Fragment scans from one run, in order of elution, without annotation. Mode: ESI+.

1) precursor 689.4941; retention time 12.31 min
154.0972 7
161.1286 6
239.0530 13
239.0919 5
277.1747 5
322.7354 6
327.3313 7
353.1115 8
412.3486 7
446.2103 5
505.3147 5
577.3621 25
687.5005 6
689.4868 100

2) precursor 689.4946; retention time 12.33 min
155.1082 3
175.1339 3
240.0633 3
241.0698 6
259.0779 3
305.1390 3
318.2061 3
369.3477 3
465.2458 11
577.3673 30
578.3658 5
686.4401 5
687.3817 3
689.4960 100

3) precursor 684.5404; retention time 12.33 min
149.0594 23
150.0641 8
167.0625 8
177.0554 8
195.0652 9
221.0436 38
239.0532 100
239.1061 10
240.0558 29
257.0653 8
258.0769 9
295.1151 17
297.1344 8
425.2544 9

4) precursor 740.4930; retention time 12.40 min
86.0949 6
141.1271 6
146.9855 11
164.0108 6
177.1602 6
184.0739 46
288.1981 6
361.2755 19
537.5215 16
538.5170 6
559.5128 9
603.5319 7
683.4990 27
740.4938 100

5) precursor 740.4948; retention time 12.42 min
149.1042 5
184.0729 55
185.0802 6
185.1049 6
361.2807 13
441.3800 5
537.5157 14
538.5349 8
559.5273 5
603.5433 9
630.4012 6
683.5047 13
737.5165 10
740.4984 100

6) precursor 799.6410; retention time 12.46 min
95.0865 4
162.9464 4
164.0085 5
184.0725 100
185.0814 7
194.9985 12
459.2603 5
738.5435 5
739.4626 6
757.5267 11
796.5142 14
796.6031 7
797.5428 19
797.6252 10

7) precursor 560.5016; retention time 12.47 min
101.0576 8
185.1090 5
189.1280 6
250.2429 5
285.1266 5
291.1552 5
314.3077 7
321.2034 7
425.2443 5
501.2996 7
501.4817 6
515.4411 5
558.4936 8
560.4937 100

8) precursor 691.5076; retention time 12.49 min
184.0700 1
241.0668 3
243.0717 1
422.2512 1
449.2508 1
467.2523 3
560.5006 2
577.3669 6
578.3784 1
579.3835 18
580.3860 10
581.3958 2
689.4905 20
691.5084 100

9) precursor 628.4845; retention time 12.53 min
120.9701 4
195.1002 5
204.1442 5
223.0617 6
250.2531 4
266.2762 5
268.0002 4
286.0204 5
359.0276 4
517.3398 5
560.4970 100
561.5024 33
562.5056 12
585.5342 5

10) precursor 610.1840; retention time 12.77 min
149.0449 11
167.0571 22
221.0855 10
239.0950 42
281.0494 11
285.0101 37
286.0077 10
299.0615 42
300.0615 13
355.0698 100
356.0680 25
357.0667 14
415.0412 12
418.9948 14

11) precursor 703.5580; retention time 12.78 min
145.0742 10
161.1346 12
184.0738 100
223.0687 9
325.2039 9
333.2033 48
334.2025 13
335.2212 32
337.2783 15
338.2812 8
339.2939 17
563.5447 9
701.5334 21
703.5648 57

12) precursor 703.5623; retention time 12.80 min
184.0739 100
233.1790 9
279.1931 10
322.1616 17
325.1983 20
333.1977 9
334.2086 10
335.2170 26
337.2738 18
339.3043 9
340.2835 10
434.2888 9
701.5500 16
703.5632 47

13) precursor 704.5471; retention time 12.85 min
184.0732 100
245.1142 15
286.1415 30
304.1543 26
322.1612 38
323.1656 14
333.2017 14
335.2242 17
350.1642 22
434.2917 34
435.2897 22
462.2838 45
546.4158 18
704.5500 57

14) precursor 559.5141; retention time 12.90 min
135.1191 7
177.1159 7
179.1066 6
241.0872 5
282.2875 5
285.1342 6
297.1236 8
305.0911 7
313.2009 7
327.1785 7
349.2795 11
557.4219 5
557.4973 22
559.5179 100

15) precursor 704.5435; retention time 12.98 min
184.0730 100
276.1597 11
286.1448 51
304.1543 56
322.1648 87
323.1660 27
332.1479 12
335.2213 18
350.1602 58
434.2892 63
462.2824 62
463.2819 17
592.4213 16
704.5435 43

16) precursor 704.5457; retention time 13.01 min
184.0726 100
190.1218 20
245.1159 18
286.1435 35
287.1497 16
304.1540 63
322.1635 61
335.2159 17
350.1582 52
351.1588 19
434.2874 39
462.2831 48
463.2850 16
704.5508 29

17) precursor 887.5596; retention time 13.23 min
184.0734 60
283.0182 100
284.0194 13
285.0280 9
341.3024 28
603.5307 8
605.5378 10
625.5104 19
627.5296 69
628.5345 38
629.5444 29
631.5580 10
885.5502 26
887.5654 14

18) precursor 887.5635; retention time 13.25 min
184.0736 42
283.0184 100
341.3075 11
342.3052 9
603.5326 14
605.5574 8
625.5164 8
626.5226 7
627.5317 58
628.5412 26
629.5436 26
630.5437 11
885.5538 25
887.5612 25

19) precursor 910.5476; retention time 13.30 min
184.0724 32
283.0185 100
284.0197 8
341.2987 6
627.5471 6
629.5417 26
630.5453 7
631.5573 15
649.5152 10
650.5209 10
651.5201 5
907.5316 13
908.5190 9
910.5431 25

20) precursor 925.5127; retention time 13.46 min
129.1069 4
361.3079 2
440.7555 2
586.1586 2
750.4364 2
782.5082 2
829.9554 2
871.4539 2
891.9995 2
922.0068 100
922.6783 2
923.0107 31
923.9788 3
925.5000 10

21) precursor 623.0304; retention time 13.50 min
102.0494 13
250.9422 18
299.0843 13
331.9505 14
387.0657 13
393.9655 20
413.9871 15
475.9980 14
477.9920 23
507.4291 14
540.0002 73
541.0034 27
558.0057 34
623.0277 100

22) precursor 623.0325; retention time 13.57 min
110.0682 11
110.0841 10
284.1757 9
395.9654 10
413.9674 18
415.9696 12
455.9790 20
475.9859 12
477.9845 20
540.0076 87
541.0099 12
558.0065 24
559.6810 10
623.0330 100

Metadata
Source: Homo sapiens
Instrument: maXis
Study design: Longitudinal sputum samples from six adults with cystic fibrosis were collected over about a year through stable periods, exacerbations and antibiotic treatment. The study examines how the microbiome and metabolome change over time and across disease states.
Method: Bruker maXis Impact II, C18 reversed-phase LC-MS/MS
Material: sputum
Clinical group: cystic fibrosis
Extract: ethyl acetate and methanol
Title: Longitudinal CF Sputum Samples
Accession: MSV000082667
